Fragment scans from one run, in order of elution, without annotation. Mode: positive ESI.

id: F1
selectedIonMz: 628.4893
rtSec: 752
mass_to_charge: [607.4655,576.4947,564.7376,564.1661,562.5138,562.4467,561.5032,560.8363,560.6018,560.5001,560.3058,465.5229,464.2457,438.8236,355.2843,327.3158,316.9481,313.2693,288.2888,283.3118,266.8518,212.0499,205.1197,173.1174,163.0012,149.1325,133.0909,91.0567]
i: [0.06,0.07,0.06,0.07,0.12,0.06,0.44,0.06,0.08,1.00,0.08,0.07,0.07,0.06,0.06,0.06,0.07,0.08,0.06,0.06,0.07,0.07,0.06,0.06,0.06,0.06,0.07,0.07]

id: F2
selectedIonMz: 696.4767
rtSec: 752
mass_to_charge: [694.6282,693.6263,652.5737,638.5550,630.5189,562.5079,561.5039,561.4478,560.5020,497.9931,483.3525,462.9403,448.0663,432.2854,426.2928,383.3405,312.0515,311.2922,293.3023,288.0053,287.2737,273.1789,264.2442,230.1385,218.9364,177.1423,175.0610,90.9789]
i: [0.31,0.12,0.12,0.09,0.08,0.18,0.62,0.08,1.00,0.08,0.10,0.09,0.09,0.08,0.08,0.25,0.08,0.09,0.11,0.08,0.09,0.08,0.08,0.08,0.10,0.10,0.09,0.10]

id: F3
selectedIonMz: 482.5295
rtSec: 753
mass_to_charge: [482.5289,480.5483,479.5086,465.5088,464.5133,462.5413,462.4986,348.3207,342.1747,282.3150,279.2802,258.2788,256.3035,256.2630,255.0413,254.2826,242.2905,232.2810,231.2611,230.2465,227.2610,226.2582,190.0169,177.0757,160.0323,112.0421,89.0568,56.0397]
i: [1.00,0.83,0.10,0.12,0.22,0.11,0.12,0.10,0.15,0.15,0.10,0.23,0.13,0.10,0.11,0.35,0.10,0.13,0.13,0.11,0.09,0.12,0.12,0.14,0.12,0.09,0.15,0.14]

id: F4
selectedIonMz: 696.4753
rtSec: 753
mass_to_charge: [694.6373,693.4483,692.5988,564.6558,563.5009,562.5086,561.5025,560.6248,560.5019,559.3965,559.1097,480.1705,439.2181,399.1451,384.3404,349.2303,326.9338,325.8923,309.2687,295.9014,276.1530,263.2362,260.9545,179.1237,164.0022,162.0529,147.1216,125.0916]
i: [0.16,0.09,0.08,0.06,0.09,0.11,0.57,0.06,1.00,0.06,0.06,0.07,0.06,0.07,0.06,0.07,0.06,0.07,0.06,0.05,0.06,0.06,0.06,0.06,0.05,0.07,0.07,0.07]

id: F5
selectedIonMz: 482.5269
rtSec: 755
mass_to_charge: [482.5283,480.5490,480.2216,479.5031,477.0034,464.5115,458.7516,367.4063,337.3628,337.1693,324.2893,291.9033,282.3088,271.3308,270.3134,257.2677,255.2796,254.2793,242.2792,240.2691,227.2605,226.2533,205.1926,203.1277,198.2335,158.0990,128.0253,90.8610]
i: [0.36,1.00,0.09,0.12,0.10,0.22,0.10,0.11,0.12,0.10,0.13,0.12,0.20,0.14,0.12,0.15,0.09,0.11,0.10,0.13,0.12,0.15,0.12,0.09,0.11,0.10,0.11,0.11]

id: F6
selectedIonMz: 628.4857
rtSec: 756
mass_to_charge: [562.5067,561.5021,560.4987]
i: [0.10,0.33,1.00]

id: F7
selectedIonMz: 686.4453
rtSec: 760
mass_to_charge: [684.5789,645.5787,637.5127,623.6011,614.5007,583.3776,564.5193,562.5038,561.5092,560.5697,560.5020,551.7364,503.0221,483.4173,480.5587,450.9905,443.3777,379.8644,319.2272,317.2059,312.9822,300.2879,252.2619,175.1291,148.0878,127.1523,125.1295,121.1108]
i: [0.11,0.06,0.09,0.09,0.06,0.06,0.07,0.10,0.30,0.07,1.00,0.10,0.07,0.09,0.07,0.07,0.06,0.07,0.07,0.10,0.07,0.07,0.10,0.06,0.10,0.07,0.11,0.11]

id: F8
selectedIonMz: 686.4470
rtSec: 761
mass_to_charge: [684.5905,683.4946,614.4680,573.5020,573.4687,563.7892,563.5184,561.4990,560.8760,560.5024,415.2595,336.3653,333.1937,322.3934,317.2061,317.1679,286.9811,278.2857,221.1454,215.1676,213.1429,173.0863,167.1311,166.0996,165.1071,147.0523,132.1022,101.0700]
i: [0.20,0.12,0.12,0.11,0.12,0.11,0.10,0.36,0.11,1.00,0.11,0.13,0.12,0.11,0.11,0.12,0.12,0.11,0.12,0.17,0.10,0.13,0.13,0.14,0.15,0.11,0.13,0.16]

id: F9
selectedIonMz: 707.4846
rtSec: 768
mass_to_charge: [705.5012,703.7060,672.5402,664.4741,639.5028,611.4664,607.3698,584.1579,575.1841,551.3199,548.4888,471.3321,448.3871,433.3326,422.3994,393.2278,386.8717,359.2512,334.8652,310.1203,283.2789,263.2601,185.1012,185.0803,184.8849,184.0739,176.0649,144.0760]
i: [0.18,0.15,0.18,0.15,0.32,0.15,0.16,0.15,0.15,0.22,0.16,0.15,0.16,0.15,0.20,0.16,0.19,0.23,0.19,0.21,0.15,0.16,0.16,0.53,0.15,1.00,0.22,0.16]

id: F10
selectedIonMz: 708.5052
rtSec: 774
mass_to_charge: [665.4578,665.4133,664.4494,663.4481,639.4966,609.3947,608.3859,607.3856,563.5109,552.3299,551.3243,533.5176,499.0993,496.2623,496.0088,495.2601,453.7660,390.2695,302.8270,235.0330,232.9137,216.9283,184.0771,176.0633,174.1457,162.0978,146.1797,60.0109]
i: [0.18,0.14,0.47,0.70,0.16,0.17,0.15,1.00,0.12,0.17,0.60,0.15,0.13,0.18,0.12,0.29,0.14,0.12,0.12,0.11,0.11,0.15,0.18,0.12,0.13,0.14,0.13,0.12]

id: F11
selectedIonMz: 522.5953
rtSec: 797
mass_to_charge: [522.5953,477.1435,401.2009,376.8133,356.8947,351.9101,338.1564,305.1573,283.2708,282.1578,271.3151,271.2791,270.3066,270.2814,264.2700,260.8421,229.0566,203.0262,202.1039,193.1314,184.9218,184.0713,166.0502,164.0073,147.0541,107.0901,102.0933,85.1003]
i: [1.00,0.08,0.05,0.09,0.09,0.07,0.07,0.06,0.08,0.06,0.06,0.06,0.06,0.06,0.06,0.06,0.06,0.05,0.06,0.09,0.08,0.06,0.07,0.07,0.06,0.09,0.07,0.07]

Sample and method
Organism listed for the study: Homo sapiens
Instrument: maXis
Preparation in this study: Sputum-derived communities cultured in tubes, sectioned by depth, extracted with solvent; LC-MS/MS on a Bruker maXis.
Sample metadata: material: sputum culture section; treatment: tobramycin
Title: 3D WinCF Tubes
Accession: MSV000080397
